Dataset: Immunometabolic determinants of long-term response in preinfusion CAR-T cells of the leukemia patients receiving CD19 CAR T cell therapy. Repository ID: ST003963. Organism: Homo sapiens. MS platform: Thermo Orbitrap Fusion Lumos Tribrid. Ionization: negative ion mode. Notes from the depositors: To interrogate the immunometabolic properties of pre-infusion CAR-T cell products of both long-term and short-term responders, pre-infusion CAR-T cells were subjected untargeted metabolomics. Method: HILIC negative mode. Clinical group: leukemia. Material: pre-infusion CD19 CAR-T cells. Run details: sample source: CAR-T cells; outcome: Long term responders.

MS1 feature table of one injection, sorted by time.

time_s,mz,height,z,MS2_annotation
15,85.0044,2.9e6,-,C2HN2O2-
15,115.0401,5.7e5,-,
15,213.0555,3.4e5,1,
18,75.0088,6.1e5,-,
18,87.0088,5.3e5,-,
18,93.0094,4.5e5,-,
19,135.9451,4.0e6,-,
19,112.9992,4.3e5,-,
19,121.0295,3.5e5,-,
20,114.9363,5.0e5,-,
22,115.0401,4.9e5,-,
24,87.0088,4.3e5,-,
29,112.9991,4.0e5,-,
30,85.0043,2.1e6,-,C2HN2O2-
30,146.9660,5.0e5,-,
31,202.0901,4.9e5,-,
31,134.8947,4.9e5,-,
32,115.0401,4.2e5,-,
33,75.0087,5.1e5,-,
36,119.0170,6.4e5,-,
36,202.0612,3.9e5,-,
37,137.9405,1.8e6,-,
37,121.0295,3.7e5,-,
37,129.0557,3.4e5,-,C6H9O3-
37,298.9427,3.1e7,1,
37,134.0473,6.2e5,-,Adenine; C5H5N5 [M-H]-
37,89.0244,3.4e5,-,C3H5O3-
38,202.0901,5.9e5,-,
38,100.9461,3.9e5,-,
39,98.9491,1.4e6,-,
39,202.0931,4.1e5,-,
40,135.9451,4.5e6,-,
40,134.8947,4.7e5,-,
41,239.0672,4.8e5,1,C10H11N2O5-
41,75.0088,4.8e5,-,
41,112.9991,3.9e5,-,
41,121.0295,3.4e5,-,
43,93.0094,4.7e5,-,
43,87.0088,3.5e5,-,
46,115.0401,3.7e5,-,
46,112.9991,3.5e5,1,
46,75.0087,4.6e5,-,
47,473.2825,9.9e5,1,
48,265.1477,1.1e6,1,
50,695.3128,1.8e6,1,
50,87.0088,3.5e5,-,
50,134.0472,5.8e5,-,Adenine; C5H5N5 [M-H]-
50,119.0170,5.5e5,-,
50,399.1236,3.7e5,2,
51,114.9363,1.3e6,-,
51,116.9342,5.5e5,-,
51,123.9021,4.3e5,-,
51,182.9886,3.9e5,-,C3HF6O2-
51,146.9084,3.5e5,-,
52,233.1545,4.1e5,1,
52,290.9686,4.0e5,1,
52,93.0094,3.9e5,-,
53,287.9940,1.5e7,-,
53,416.0221,9.1e5,1,
53,313.0784,4.7e5,1,
54,239.0595,2.5e6,-,
54,223.0282,2.0e6,-,
54,98.9491,6.4e5,-,
55,172.9579,1.0e6,-,
55,393.2778,8.0e5,1,
55,116.9343,4.8e5,-,
55,417.3222,4.7e6,1,
55,260.1285,5.2e5,2,
55,119.0350,5.0e5,-,C4H7O4-
56,365.3424,2.1e6,1,
56,202.0897,1.0e6,-,
56,333.2800,7.3e5,1,
56,337.3113,6.3e5,1,
56,202.0551,4.8e5,-,
56,363.3271,3.7e5,1,
56,357.2800,3.6e5,-,
56,359.2958,3.5e5,1,
56,391.3583,3.4e5,-,
56,325.1842,1.6e7,1,
56,283.2642,6.7e6,1,
56,389.2909,6.3e6,1,
56,339.1998,5.9e6,1,
56,331.2643,5.4e6,1,
56,329.2487,3.9e6,1,C22H34O2 [M-H]-
56,281.2486,3.5e6,1,
56,305.2487,2.3e6,1,
56,202.0932,1.4e6,-,
56,307.2643,9.3e5,1,
56,309.2799,8.2e5,1,
56,202.0963,8.2e5,-,
56,201.9985,6.0e5,-,
56,393.3739,4.6e5,1,
57,311.1686,2.7e7,1,C17H27O3S-
57,303.2329,6.3e6,1,FA 20:4; C20H32O2 [M-H]-
57,202.0644,2.3e6,-,
57,201.6850,4.8e5,3,
57,116.9344,4.4e5,-,
57,202.0992,3.8e5,-,
58,297.1529,1.4e7,1,C16H25O3S-
58,327.2330,2.3e6,1,
58,202.0612,1.3e6,-,
58,279.2329,8.1e5,1,
58,365.2464,6.0e5,1,
58,119.0350,4.6e5,-,
58,202.4753,4.5e5,3,
58,301.2173,4.0e5,1,
58,112.9857,1.2e7,1,
58,255.2329,2.6e6,1,
58,137.9406,1.2e6,-,
59,473.2181,6.8e5,1,
59,138.0196,5.3e5,-,
59,165.0409,3.9e5,-,
59,117.9287,1.2e6,1,
59,100.9336,4.8e5,-,
60,99.9258,5.0e5,-,
60,213.9636,4.0e5,-,
61,112.9857,7.1e6,-,
61,293.1757,3.7e6,1,C17H25O4-
61,85.0043,2.0e6,-,C2HN2O2-
61,236.1053,1.3e6,1,
61,221.1546,9.8e5,1,
61,121.0296,9.6e5,1,
61,277.1444,7.7e5,1,
61,445.1997,7.6e5,1,
61,134.0473,6.4e5,-,Adenine; C5H5N5 [M-H]-
61,299.2590,5.9e5,1,
61,297.2434,5.5e5,1,
61,135.0452,4.3e5,-,
61,171.1027,4.2e5,1,
62,242.1761,1.1e6,1,C13H24NO3-
62,271.2278,1.1e6,1,C16H31O3-
62,401.0408,7.2e5,-,
62,115.0401,5.0e5,-,C5H7O3-
62,228.1603,5.0e5,-,
62,129.0558,4.7e5,-,
62,232.9752,3.8e5,-,
62,463.3280,3.3e5,-,
62,75.0087,6.2e5,-,
63,112.9992,4.1e5,-,
64,132.9234,3.6e5,-,
65,75.0087,6.9e5,-,
65,89.0244,4.5e5,-,C3H5O3-
65,87.0087,4.0e5,-,
65,115.0400,5.1e5,-,C5H7O3-
66,116.9285,2.1e6,-,
66,134.0472,1.0e6,1,Adenine; C5H5N5 [M-H]-
66,202.0896,3.7e5,-,
67,134.8946,4.8e5,-,
67,290.9686,6.2e5,-,
67,121.0295,4.1e5,-,
68,130.9442,2.2e6,-,
68,135.9451,2.1e6,-,
68,137.9405,8.7e5,-,
68,132.9234,5.8e5,-,
70,116.9285,3.6e6,-,
70,141.0169,8.0e5,-,
70,87.0088,4.3e5,-,
70,134.8946,3.9e5,-,
71,100.9336,3.8e6,-,
71,130.9442,2.6e6,1,
71,115.9207,1.6e6,-,
71,155.0018,1.3e6,-,
71,119.0170,1.2e6,-,
71,101.9338,4.2e5,1,
71,179.0381,4.1e5,1,C6H11O4S-
71,132.9234,6.7e5,-,
71,263.9397,3.6e5,1,
72,94.9807,3.8e5,-,
72,135.9452,4.2e6,-,
72,134.8946,3.4e5,-,
73,117.9287,5.7e5,-,
73,172.9579,5.1e5,-,
73,75.0087,4.7e5,-,
73,196.9947,3.6e5,-,
73,135.9451,4.0e6,-,
73,232.9246,8.0e5,-,
73,82.9541,6.2e5,-,
73,256.9610,4.6e5,-,
74,137.9405,1.7e6,-,
75,121.0295,5.6e5,-,
75,135.9453,3.7e6,-,
78,135.9452,3.5e6,-,
79,112.9857,8.6e6,-,
79,202.0897,3.5e5,-,
80,116.9285,4.7e6,-,
81,135.9453,3.3e6,-,
83,135.9452,3.6e6,-,
85,135.9451,3.8e6,-,
85,85.0045,1.1e6,-,
85,110.9758,5.7e5,-,
85,134.8947,4.5e5,-,
85,248.9731,1.7e6,-,
85,146.9660,7.3e5,-,
85,161.9136,5.8e5,-,
85,171.0121,4.3e5,-,
87,293.1757,6.9e5,1,C17H25O4-
88,121.0295,3.4e5,-,
92,146.9660,9.4e5,-,
92,134.0472,4.6e5,-,C5H5N5 [M-H]-
92,242.1761,3.6e5,1,C13H24NO3-
95,134.0472,4.7e5,-,C5H5N5 [M-H]-
95,134.8946,4.2e5,-,
96,75.0087,3.6e5,-,
98,85.0043,1.5e6,-,
99,134.8946,4.1e5,-,
100,75.0087,3.7e5,-,
101,119.0170,5.8e5,-,
103,134.0472,4.7e5,-,
104,119.0170,6.1e5,-,
104,75.0087,3.8e5,-,
104,115.0400,3.4e5,-,
106,85.0044,1.4e6,-,C2HN2O2-
107,87.0087,3.4e5,-,
107,85.0043,1.7e6,-,C2HN2O2-
107,119.0170,5.7e5,-,
108,134.0472,4.7e5,-,
111,158.9391,4.3e6,-,
111,83.0251,1.2e6,-,C3H3N2O-
111,134.0473,4.9e5,-,
111,132.0762,3.8e5,-,
114,75.0087,3.9e5,-,
114,116.9342,3.7e5,-,
115,85.0045,1.5e6,-,C2HN2O2-
116,119.0170,6.0e5,-,
117,159.9392,5.6e5,-,
118,134.0472,4.7e5,-,C5H5N5 [M-H]-
119,135.9451,5.2e6,1,
119,285.9998,7.5e5,1,
119,114.9363,7.2e5,-,
119,134.0472,5.3e5,-,C5H5N5 [M-H]-
119,202.0900,4.5e5,-,
119,75.0087,3.6e5,-,
119,182.9886,3.5e5,1,C3HF6O2-
123,75.0087,3.7e5,-,
123,129.0557,4.5e5,-,C6H9O3-
125,288.9956,2.5e6,-,
125,119.0170,6.5e5,-,
125,134.0473,5.3e5,-,C5H5N5 [M-H]-
129,119.0170,6.0e5,-,
129,134.0473,5.3e5,-,C5H5N5 [M-H]-
129,75.0087,3.8e5,-,
131,116.9342,3.4e5,-,
132,119.0169,6.0e5,-,
133,202.0643,4.2e5,-,
133,134.0472,5.2e5,-,Adenine; C5H5N5 [M-H]-
134,85.0044,1.4e6,-,C2HN2O2-
135,202.0931,3.6e5,-,
137,134.0472,5.6e5,-,Adenine; C5H5N5 [M-H]-
138,85.0043,1.7e6,-,C2HN2O2-
139,111.0201,7.1e5,-,
139,202.0899,5.1e5,-,
139,202.0892,4.3e5,-,
140,119.0170,6.0e5,-,
145,134.0472,5.8e5,-,Adenine; C5H5N5 [M-H]-
146,202.0643,3.4e5,-,
148,135.9452,3.1e6,-,
148,75.0087,3.6e5,-,
154,85.0044,1.5e6,-,C2HN2O2-
155,134.0472,5.4e5,-,C5H5N5 [M-H]-
155,78.9190,9.6e5,-,
157,78.9188,1.2e6,-,
157,202.0899,4.2e5,-,
159,134.0472,5.1e5,-,C5H5N5 [M-H]-
163,116.9285,3.2e6,-,
163,135.9452,3.1e6,-,
163,80.9168,1.5e6,-,
163,78.9189,1.4e6,-,
163,134.0472,5.3e5,-,C5H5N5 [M-H]-
163,119.0170,6.0e5,-,
165,78.9188,1.3e6,-,
165,119.0170,6.1e5,-,
166,75.0087,3.6e5,-,
167,115.0400,3.4e5,-,
169,85.0044,1.5e6,-,C2HN2O2-
171,78.9189,1.2e6,-,
172,202.0900,4.1e5,-,
173,116.9285,3.0e6,-,
173,78.9189,1.3e6,-,
173,80.9169,1.4e6,-,
175,134.0472,5.6e5,-,C5H5N5 [M-H]-
175,115.0400,3.3e5,-,
178,115.0400,3.4e5,-,
178,75.0087,3.6e5,-,
179,122.9758,3.4e5,-,C2H3O4S-
181,115.0400,3.5e5,-,
181,75.0087,3.4e5,-,
183,134.0472,5.8e5,-,C5H5N5 [M-H]-
184,119.0170,7.0e5,-,
185,75.0087,3.7e5,-,
186,85.0043,1.6e6,-,C2HN2O2-
186,122.9758,3.9e5,-,C2H3O4S-
187,85.0044,1.5e6,-,
188,101.0244,5.1e5,-,C4H5O3-
189,202.0892,4.2e5,-,
191,134.0472,5.9e5,-,C5H5N5 [M-H]-
191,202.0899,4.6e5,-,
191,116.9285,2.5e6,-,
194,112.9856,6.4e6,-,
194,134.0472,5.9e5,-,C5H5N5 [M-H]-
195,85.0043,1.6e6,-,C2HN2O2-
196,115.0400,3.4e5,-,
196,116.9285,2.3e6,-,
197,122.9757,4.3e5,-,C2H3O4S-
198,134.0472,5.5e5,-,C5H5N5 [M-H]-
198,202.0643,3.7e5,-,
201,134.0472,5.7e5,-,Adenine; C5H5N5 [M-H]-
201,202.0897,3.7e5,-,
202,112.9856,6.4e6,-,
202,122.9757,4.7e5,-,C2H3O4S-
207,122.9757,4.4e5,-,C2H3O4S-
211,134.0472,5.9e5,-,Adenine; C5H5N5 [M-H]-
212,119.0170,6.9e5,-,
213,202.0897,4.2e5,-,
214,160.9355,3.9e5,-,
218,122.9757,4.1e5,-,C2H3O4S-
218,202.0895,3.7e5,-,
219,164.0433,7.7e5,-,
227,119.0349,5.9e5,-,
227,122.9757,3.6e5,-,C2H3O4S-
232,202.0643,3.9e5,-,
239,75.0087,3.6e5,-,
244,87.0087,3.4e5,-,
244,112.9856,4.5e6,-,
245,135.9452,1.2e6,-,
247,75.0087,3.4e5,-,
252,87.0087,3.4e5,-,
254,135.0312,1.3e6,-,C5H3N4O-
256,202.0897,3.3e5,-,
256,75.0087,3.5e5,-,
263,134.0472,2.2e6,1,Adenine; C5H5N5 [M-H]-
267,87.0087,4.2e5,-,
276,75.0087,3.5e5,-,
277,122.0840,4.5e5,-,
280,135.0312,1.7e6,1,C5H3N4O-
288,207.0851,1.4e6,1,
294,98.0247,4.8e5,-,
296,245.0930,7.3e5,1,N-Acetyltryptophan; C13H14N2O3 [M-H]-
302,217.0028,4.1e5,-,
304,232.9245,6.0e5,-,
306,172.9578,7.0e5,-,
306,119.0170,4.9e5,-,
307,116.9285,6.5e5,-,
308,170.8332,7.0e5,1,
308,168.8362,4.7e5,-,
308,245.0930,2.2e6,1,N-Acetyltryptophan; C13H14N2O3 [M-H]-
308,255.8221,2.0e6,-,
308,257.8190,1.8e6,-,
308,259.8160,6.0e5,-,
308,263.9496,5.6e5,1,
309,153.8686,3.6e5,-,
309,197.8084,1.4e6,1,
309,195.8112,1.1e6,-,
309,92.9280,5.4e5,-,
309,164.8392,3.9e5,-,
309,94.9251,3.9e5,-,
309,162.8424,3.6e5,-,
311,160.8422,1.0e6,-,
311,162.8392,8.8e5,-,
327,89.0245,1.2e6,-,C3H5O3-
328,267.0734,9.2e5,1,
333,112.9859,1.3e6,-,
333,87.0088,3.6e5,-,
335,112.9993,9.4e5,1,
335,206.1013,5.3e5,1,
335,116.0354,3.5e5,-,
336,75.0088,1.2e6,-,
336,89.0245,1.1e6,-,
336,151.0709,1.5e6,-,
336,121.0445,1.4e6,1,
336,88.0041,1.4e6,1,
336,128.0354,9.7e5,1,C5H6NO3-
336,102.0197,4.3e5,-,C3H4NO3-
336,129.0194,3.6e5,1,
339,75.0087,1.3e6,-,
339,208.9343,8.3e5,-,
341,134.8947,3.7e6,-,
341,89.0244,1.8e6,-,
341,136.8918,1.2e6,-,
341,92.9280,1.2e6,-,
341,197.8083,1.2e6,1,
341,195.8112,9.7e5,-,
341,94.9251,8.9e5,-,
341,135.8948,4.3e5,1,
341,155.8657,3.5e5,-,
342,345.0593,3.8e5,1,
342,155.0018,7.2e5,-,
342,153.8686,4.7e5,-,
343,255.8221,1.1e6,-,
343,257.8191,1.0e6,-,
343,259.8160,3.7e5,-,
343,263.9497,4.7e5,1,
345,225.0260,3.6e5,1,
345,223.0289,3.4e5,-,
346,119.0170,7.0e5,1,
347,89.0244,8.7e6,1,
347,119.0350,4.7e5,-,
348,208.9343,1.7e6,-,
348,210.9314,7.0e5,-,
348,286.9119,5.4e5,-,
350,89.0246,5.6e6,-,
